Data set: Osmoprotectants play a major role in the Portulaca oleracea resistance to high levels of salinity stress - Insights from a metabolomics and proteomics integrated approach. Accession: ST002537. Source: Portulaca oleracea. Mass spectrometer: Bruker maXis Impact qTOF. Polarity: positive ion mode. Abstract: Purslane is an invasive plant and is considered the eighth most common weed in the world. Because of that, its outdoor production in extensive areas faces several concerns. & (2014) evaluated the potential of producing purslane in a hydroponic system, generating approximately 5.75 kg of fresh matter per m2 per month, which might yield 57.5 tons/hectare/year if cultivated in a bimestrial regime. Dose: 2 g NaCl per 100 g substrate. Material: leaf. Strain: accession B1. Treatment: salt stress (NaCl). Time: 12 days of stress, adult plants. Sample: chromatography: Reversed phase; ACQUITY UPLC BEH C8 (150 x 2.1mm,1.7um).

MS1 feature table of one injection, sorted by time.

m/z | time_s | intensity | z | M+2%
662.145 | 445 | 8.3e2 | - | -
424.359 | 445 | 7.8e2 | - | -
359.316 | 445 | 7.2e2 | - | -
878.809 | 446 | 7.8e2 | - | -
497.454 | 446 | 7.3e2 | - | -
758.217 | 446 | 1.1e3 | - | -
868.118 | 446 | 1.0e3 | - | -
869.679 | 447 | 1.1e3 | - | -
971.700 | 447 | 7.5e2 | - | -
1071.266 | 447 | 7.4e2 | - | -
835.938 | 447 | 7.7e2 | - | -
681.155 | 447 | 7.5e2 | - | -
550.627 | 447 | 7.5e2 | - | -
623.030 | 448 | 7.4e2 | - | -
874.967 | 448 | 8.1e2 | - | -
718.774 | 448 | 7.5e2 | - | -
878.514 | 449 | 9.8e2 | - | -
817.259 | 449 | 8.6e2 | - | -
839.096 | 449 | 9.6e2 | - | -
810.076 | 449 | 8.0e2 | - | -
913.659 | 450 | 7.7e2 | - | -
642.799 | 450 | 7.5e2 | - | -
899.742 | 450 | 7.2e2 | - | -
879.016 | 451 | 1.3e3 | - | -
1042.244 | 451 | 7.7e2 | - | -
797.577 | 452 | 1.0e3 | - | -
341.304 | 452 | 9.9e2 | - | -
933.006 | 452 | 9.7e2 | - | -
354.283 | 452 | 9.6e2 | - | -
429.370 | 452 | 8.0e2 | - | -
878.702 | 452 | 7.8e2 | - | -
473.827 | 452 | 9.5e2 | - | -
435.359 | 452 | 9.4e2 | - | -
984.200 | 452 | 9.2e2 | - | -
345.133 | 453 | 9.1e2 | - | -
855.617 | 453 | 7.3e2 | - | -
879.517 | 453 | 1.3e3 | 2 | -
431.239 | 453 | 8.2e2 | - | -
857.682 | 454 | 9.7e2 | - | -
313.272 | 454 | 8.0e2 | - | -
797.243 | 454 | 7.8e2 | - | -
397.403 | 454 | 1.1e3 | - | -
300.894 | 454 | 1.0e3 | - | -
751.534 | 454 | 8.9e2 | - | -
856.675 | 455 | 9.6e2 | - | -
897.140 | 455 | 7.4e2 | - | -
486.304 | 455 | 1.1e3 | - | -
337.382 | 456 | 1.4e3 | - | -
297.241 | 456 | 8.8e2 | - | -
550.626 | 456 | 7.4e2 | - | -
955.180 | 456 | 1.1e3 | - | -
353.266 | 456 | 9.2e2 | - | -
661.812 | 456 | 8.2e2 | - | -
926.161 | 457 | 1.1e3 | - | -
360.322 | 457 | 9.4e2 | - | -
372.320 | 457 | 1.1e3 | - | -
759.550 | 458 | 7.6e2 | - | -
758.882 | 458 | 1.1e3 | - | -
780.554 | 458 | 1.1e3 | - | -
359.315 | 458 | 9.3e2 | - | -
700.510 | 458 | 7.9e2 | - | -
836.607 | 458 | 7.2e2 | - | -
894.311 | 459 | 1.1e3 | - | -
720.187 | 459 | 1.0e3 | - | -
878.811 | 459 | 9.1e2 | - | -
299.872 | 459 | 7.7e2 | - | -
640.584 | 459 | 1.3e3 | - | -
835.936 | 459 | 9.2e2 | - | -
833.240 | 459 | 7.6e2 | - | -
661.514 | 460 | 1.2e3 | - | -
1071.260 | 460 | 8.2e2 | - | -
430.910 | 460 | 7.8e2 | - | -
662.516 | 460 | 1.2e3 | - | -
645.541 | 460 | 1.0e3 | - | -
468.388 | 460 | 8.2e2 | - | -
341.304 | 460 | 7.5e2 | - | -
345.134 | 461 | 1.1e3 | - | -
339.345 | 461 | 1.1e3 | - | -
739.199 | 461 | 9.2e2 | - | -
874.964 | 461 | 9.0e2 | - | -
751.533 | 461 | 8.8e2 | - | -
836.270 | 462 | 9.9e2 | - | -
719.852 | 462 | 1.0e3 | - | -
664.464 | 462 | 9.6e2 | - | -
397.272 | 463 | 8.7e2 | - | -
433.329 | 463 | 8.2e2 | - | -
367.113 | 463 | 7.5e2 | - | -
662.145 | 463 | 7.4e2 | - | -
758.218 | 464 | 9.2e2 | - | -
681.490 | 464 | 1.0e3 | - | -
331.922 | 464 | 9.1e2 | - | -
855.951 | 465 | 9.6e2 | - | -
874.964 | 465 | 9.0e2 | - | -
429.371 | 465 | 7.6e2 | - | -
933.009 | 466 | 8.0e2 | - | -
722.513 | 466 | 9.6e2 | - | -
913.989 | 467 | 7.8e2 | - | -
1041.740 | 467 | 7.4e2 | - | -
797.576 | 467 | 1.1e3 | - | -
751.533 | 467 | 1.0e3 | - | -
1012.720 | 467 | 8.9e2 | - | -
781.054 | 467 | 7.4e2 | - | -
359.315 | 467 | 7.3e2 | - | -
778.228 | 468 | 9.5e2 | - | -
299.872 | 468 | 7.9e2 | - | -
867.618 | 469 | 9.5e2 | - | -
461.361 | 469 | 1.0e3 | - | -
720.187 | 469 | 8.6e2 | - | -
623.451 | 470 | 8.7e2 | - | -
331.000 | 470 | 7.2e2 | - | -
752.036 | 471 | 8.7e2 | - | -
933.340 | 471 | 8.6e2 | - | -
299.258 | 471 | 8.0e2 | - | -
700.508 | 471 | 8.0e2 | - | -
983.698 | 471 | 7.9e2 | - | -
367.112 | 471 | 7.7e2 | - | -
845.679 | 471 | 1.0e3 | - | -
1013.221 | 471 | 8.1e2 | - | -
378.898 | 472 | 9.8e2 | - | -
430.909 | 472 | 8.8e2 | - | -
797.913 | 472 | 7.8e2 | - | -
436.276 | 472 | 1.0e3 | - | -
809.575 | 472 | 9.1e2 | - | -
722.514 | 472 | 8.4e2 | - | -
777.895 | 472 | 8.2e2 | 1 | -
623.026 | 472 | 7.4e2 | - | -
868.118 | 473 | 1.1e3 | - | -
954.680 | 474 | 9.2e2 | - | -
300.894 | 474 | 8.2e2 | - | -
315.155 | 474 | 8.1e2 | - | -
758.549 | 474 | 7.5e2 | - | -
681.491 | 474 | 9.1e2 | - | -
699.544 | 474 | 8.8e2 | - | -
778.562 | 474 | 8.2e2 | - | -
855.618 | 475 | 8.6e2 | - | -
473.827 | 475 | 1.0e3 | - | -
431.240 | 475 | 8.6e2 | - | -
984.201 | 475 | 8.2e2 | - | -
817.259 | 475 | 7.8e2 | - | -
778.228 | 476 | 8.8e2 | - | -
664.463 | 476 | 8.7e2 | - | -
897.138 | 476 | 9.7e2 | - | -
723.014 | 476 | 9.0e2 | - | -
913.661 | 476 | 8.3e2 | - | -
642.799 | 477 | 1.0e3 | - | -
1054.786 | 477 | 9.0e2 | 1 | -
833.238 | 477 | 8.7e2 | - | -
1042.242 | 477 | 8.1e2 | - | -
894.311 | 477 | 8.0e2 | 3 | -
838.596 | 477 | 1.1e3 | - | -
739.201 | 477 | 1.0e3 | 3 | -
832.236 | 477 | 8.8e2 | - | -
1060.747 | 477 | 7.6e2 | - | -
654.331 | 478 | 7.4e2 | - | -
867.617 | 478 | 9.5e2 | - | -
367.111 | 478 | 9.0e2 | - | -
322.913 | 478 | 8.6e2 | - | -
835.938 | 478 | 7.4e2 | - | -
505.852 | 479 | 1.4e3 | - | -
345.135 | 479 | 1.1e3 | - | -
1059.744 | 479 | 1.1e3 | - | -
549.405 | 479 | 1.1e3 | - | -
797.244 | 479 | 8.7e2 | - | -
780.555 | 479 | 8.6e2 | 2 | -
433.331 | 479 | 7.2e2 | - | -
531.851 | 479 | 1.4e3 | - | -
1521.966 | 479 | 1.2e3 | - | -
322.949 | 479 | 1.1e3 | - | -
503.822 | 479 | 1.1e3 | - | -
495.830 | 479 | 1.0e3 | - | -
295.921 | 479 | 9.8e2 | - | -
874.963 | 479 | 9.5e2 | - | -
336.965 | 479 | 8.8e2 | - | -
681.492 | 479 | 8.1e2 | - | -
331.921 | 479 | 7.7e2 | - | -
763.600 | 480 | 8.8e2 | - | -
1071.261 | 480 | 8.2e2 | - | -
816.925 | 481 | 9.7e2 | - | -
623.029 | 481 | 7.8e2 | - | -
913.661 | 481 | 1.1e3 | - | -
359.314 | 481 | 8.4e2 | - | -
372.884 | 481 | 7.8e2 | - | -
1029.742 | 482 | 1.1e3 | - | -
925.658 | 482 | 8.5e2 | - | -
751.534 | 483 | 8.9e2 | - | -
719.854 | 483 | 8.7e2 | - | -
758.548 | 483 | 8.7e2 | - | -
452.393 | 483 | 7.9e2 | - | -
397.273 | 483 | 7.4e2 | - | -
297.242 | 484 | 8.1e2 | - | -
336.929 | 484 | 7.9e2 | - | -
438.378 | 485 | 1.0e3 | - | -
362.866 | 485 | 9.1e2 | - | -
835.937 | 485 | 8.3e2 | - | -
778.563 | 485 | 1.0e3 | - | -
495.833 | 485 | 1.0e3 | - | -
810.076 | 485 | 7.9e2 | - | -
300.896 | 486 | 1.3e3 | - | -
353.265 | 486 | 8.6e2 | - | -
471.866 | 486 | 9.7e2 | - | -
739.199 | 487 | 1.1e3 | - | -
758.883 | 487 | 9.3e2 | - | -
433.330 | 487 | 7.8e2 | - | -
1042.242 | 487 | 7.3e2 | - | -
550.628 | 487 | 7.6e2 | - | -
758.218 | 488 | 1.0e3 | - | -
509.847 | 488 | 8.8e2 | - | -
839.098 | 488 | 8.8e2 | - | -
654.330 | 488 | 8.0e2 | - | -
429.371 | 488 | 7.3e2 | - | -
752.035 | 488 | 7.6e2 | - | -
526.429 | 488 | 7.4e2 | - | -
313.273 | 488 | 7.2e2 | - | -
778.229 | 489 | 1.2e3 | - | -
290.182 | 489 | 9.2e2 | - | -
345.133 | 489 | 1.1e3 | - | -
642.799 | 489 | 9.0e2 | - | -
874.965 | 489 | 8.7e2 | 3 | -
832.236 | 489 | 8.1e2 | - | -
623.030 | 490 | 1.2e3 | - | -
461.362 | 490 | 1.0e3 | - | -
308.193 | 490 | 9.4e2 | - | -
1012.721 | 490 | 1.0e3 | - | -
664.463 | 490 | 1.0e3 | - | -
817.258 | 490 | 8.6e2 | - | -
722.513 | 490 | 8.0e2 | - | -
855.618 | 491 | 9.1e2 | - | -
315.155 | 492 | 7.2e2 | - | -
431.240 | 492 | 9.2e2 | - | -
681.491 | 493 | 1.0e3 | - | -
855.952 | 493 | 9.4e2 | - | -
360.321 | 493 | 7.5e2 | - | -
954.681 | 494 | 9.7e2 | - | -
719.854 | 494 | 8.1e2 | - | -
758.548 | 494 | 1.1e3 | - | -
913.659 | 494 | 8.8e2 | - | -
424.895 | 495 | 1.0e3 | - | -
894.648 | 495 | 7.2e2 | - | -
926.160 | 496 | 8.3e2 | - | -
468.388 | 496 | 7.2e2 | - | -
797.577 | 497 | 1.0e3 | - | -
297.243 | 497 | 8.8e2 | - | -
495.830 | 497 | 8.0e2 | - | -
809.575 | 497 | 8.3e2 | - | -
894.312 | 498 | 1.0e3 | - | -
739.536 | 498 | 9.2e2 | - | -
290.181 | 498 | 8.2e2 | - | -
509.847 | 498 | 7.8e2 | - | -
482.404 | 498 | 1.3e3 | - | -
892.673 | 498 | 8.4e2 | - | -
832.236 | 498 | 7.6e2 | - | -
700.841 | 499 | 1.2e3 | - | -
486.305 | 499 | 1.0e3 | - | -
438.377 | 499 | 9.5e2 | - | -
778.563 | 499 | 8.8e2 | - | -
345.138 | 499 | 8.5e2 | - | -
664.463 | 499 | 8.4e2 | - | -
431.240 | 499 | 9.9e2 | - | -
409.380 | 499 | 8.6e2 | - | -
836.605 | 499 | 7.8e2 | - | -
872.698 | 500 | 1.1e3 | - | -
925.658 | 500 | 9.5e2 | - | -
359.316 | 500 | 9.2e2 | - | -
833.238 | 500 | 7.9e2 | - | -
354.284 | 500 | 1.0e3 | - | -
777.896 | 501 | 9.5e2 | - | -
339.344 | 501 | 9.8e2 | - | -
896.639 | 501 | 8.7e2 | - | -
758.218 | 502 | 9.8e2 | - | -
433.330 | 502 | 8.6e2 | - | -
300.929 | 503 | 1.1e3 | - | -
306.893 | 503 | 1.1e3 | - | -
1013.223 | 503 | 1.0e3 | - | -
642.464 | 503 | 7.3e2 | - | -
345.133 | 503 | 9.3e2 | - | -
835.936 | 504 | 8.9e2 | - | -
797.243 | 504 | 7.6e2 | - | -
720.188 | 505 | 1.1e3 | 3 | -
913.660 | 505 | 8.7e2 | - | -
816.923 | 505 | 8.5e2 | - | -
839.097 | 506 | 9.0e2 | - | -
330.174 | 506 | 8.7e2 | - | -
329.004 | 506 | 1.4e3 | - | -
855.619 | 506 | 9.1e2 | - | -
1042.242 | 506 | 8.0e2 | - | -
662.147 | 506 | 7.2e2 | - | -
354.285 | 507 | 9.4e2 | - | -
680.478 | 507 | 7.5e2 | - | -
324.152 | 507 | 1.3e3 | - | -
758.882 | 509 | 1.2e3 | - | -
739.871 | 509 | 7.6e2 | - | -
299.257 | 509 | 7.2e2 | - | -
855.281 | 509 | 7.2e2 | - | -
798.637 | 509 | 1.2e3 | - | -
897.140 | 509 | 1.0e3 | - | -
354.281 | 509 | 7.5e2 | - | -
700.840 | 510 | 1.1e3 | - | -
315.155 | 510 | 9.4e2 | - | -
468.387 | 510 | 8.6e2 | - | -
739.578 | 510 | 1.1e3 | - | -
438.378 | 510 | 9.2e2 | - | -
984.201 | 510 | 7.9e2 | - | -
345.136 | 511 | 9.4e2 | - | -
809.576 | 511 | 8.8e2 | - | -
752.035 | 511 | 8.8e2 | - | -
424.362 | 511 | 8.7e2 | - | -
424.895 | 511 | 1.5e3 | - | -
290.182 | 511 | 9.8e2 | - | -
797.576 | 512 | 9.5e2 | 3 | -
803.588 | 512 | 9.8e2 | - | -
331.922 | 512 | 9.2e2 | - | -
353.266 | 513 | 1.1e3 | - | -
838.596 | 513 | 1.0e3 | - | -
312.986 | 513 | 8.6e2 | - | -
836.272 | 513 | 1.0e3 | - | -
874.966 | 513 | 9.8e2 | - | -
780.554 | 513 | 9.2e2 | - | -
550.628 | 514 | 8.2e2 | - | -
523.862 | 514 | 9.8e2 | - | -
805.587 | 515 | 1.3e3 | 1 | -
393.295 | 515 | 1.3e3 | - | -
324.152 | 515 | 1.0e3 | - | -
431.239 | 515 | 9.1e2 | - | -
855.953 | 515 | 8.0e2 | - | -
700.505 | 516 | 8.4e2 | - | -
436.276 | 516 | 1.1e3 | - | -
923.009 | 516 | 1.0e3 | - | -
797.576 | 516 | 8.9e2 | - | -
858.692 | 516 | 7.6e2 | - | -
867.617 | 517 | 8.2e2 | 2 | -
549.406 | 517 | 8.4e2 | - | -
345.134 | 518 | 1.0e3 | - | -
720.523 | 518 | 9.1e2 | - | -
955.181 | 519 | 1.0e3 | - | -
751.534 | 519 | 8.9e2 | - | -
983.702 | 519 | 8.6e2 | - | -
430.910 | 520 | 1.0e3 | - | -
739.869 | 520 | 8.8e2 | - | -
295.298 | 520 | 8.4e2 | - | -
648.606 | 520 | 1.1e3 | - | -
784.657 | 520 | 1.1e3 | - | -
984.200 | 521 | 9.9e2 | - | -
473.828 | 521 | 7.9e2 | - | -
789.611 | 521 | 7.7e2 | - | -
306.893 | 521 | 9.7e2 | - | -
315.155 | 521 | 8.8e2 | - | -
649.608 | 522 | 7.8e2 | - | -
360.322 | 522 | 7.6e2 | - | -
925.659 | 522 | 7.6e2 | - | -
954.680 | 522 | 8.1e2 | - | -
522.595 | 522 | 7.8e2 | - | -
653.561 | 523 | 8.5e2 | - | -
797.243 | 523 | 8.2e2 | - | -
868.118 | 523 | 7.5e2 | - | -
397.271 | 523 | 7.6e2 | - | -
670.537 | 523 | 7.5e2 | - | -
406.331 | 524 | 7.3e2 | - | -
438.377 | 524 | 9.8e2 | - | -
359.315 | 524 | 9.7e2 | - | -
568.426 | 524 | 7.8e2 | - | -
669.534 | 525 | 1.2e3 | - | -
308.193 | 525 | 8.1e2 | - | -
894.314 | 526 | 8.7e2 | - | -
780.554 | 526 | 7.4e2 | - | -
495.830 | 526 | 7.2e2 | - | -
700.505 | 527 | 8.6e2 | - | -
983.700 | 527 | 7.5e2 | - | -
354.281 | 527 | 7.5e2 | - | -
758.550 | 527 | 7.2e2 | - | -
720.188 | 527 | 9.4e2 | - | -
778.564 | 528 | 9.0e2 | - | -
896.638 | 528 | 8.6e2 | - | -
781.055 | 528 | 1.1e3 | - | -
839.098 | 529 | 8.8e2 | - | -
933.340 | 529 | 7.2e2 | - | -
766.622 | 529 | 8.3e2 | - | -
875.297 | 530 | 9.7e2 | - | -
681.159 | 530 | 7.5e2 | - | -
300.895 | 531 | 1.2e3 | - | -
739.536 | 531 | 1.0e3 | - | -
345.137 | 531 | 9.4e2 | - | -
300.929 | 531 | 8.4e2 | - | -
324.151 | 531 | 9.6e2 | - | -
315.155 | 531 | 7.6e2 | - | -
433.330 | 532 | 7.8e2 | - | -
377.326 | 532 | 7.3e2 | - | -
436.276 | 532 | 8.4e2 | - | -
345.132 | 533 | 1.2e3 | - | -
468.388 | 533 | 8.4e2 | - | -
926.160 | 533 | 1.3e3 | - | -
722.512 | 533 | 9.6e2 | - | -
739.869 | 533 | 9.5e2 | - | -
894.311 | 533 | 9.2e2 | - | -
1012.721 | 533 | 8.9e2 | - | -
778.562 | 533 | 7.7e2 | - | -
789.605 | 533 | 7.6e2 | - | -
1100.283 | 534 | 7.6e2 | - | -
762.598 | 535 | 8.2e2 | - | -
836.604 | 535 | 7.7e2 | - | -
842.661 | 536 | 9.7e2 | - | -
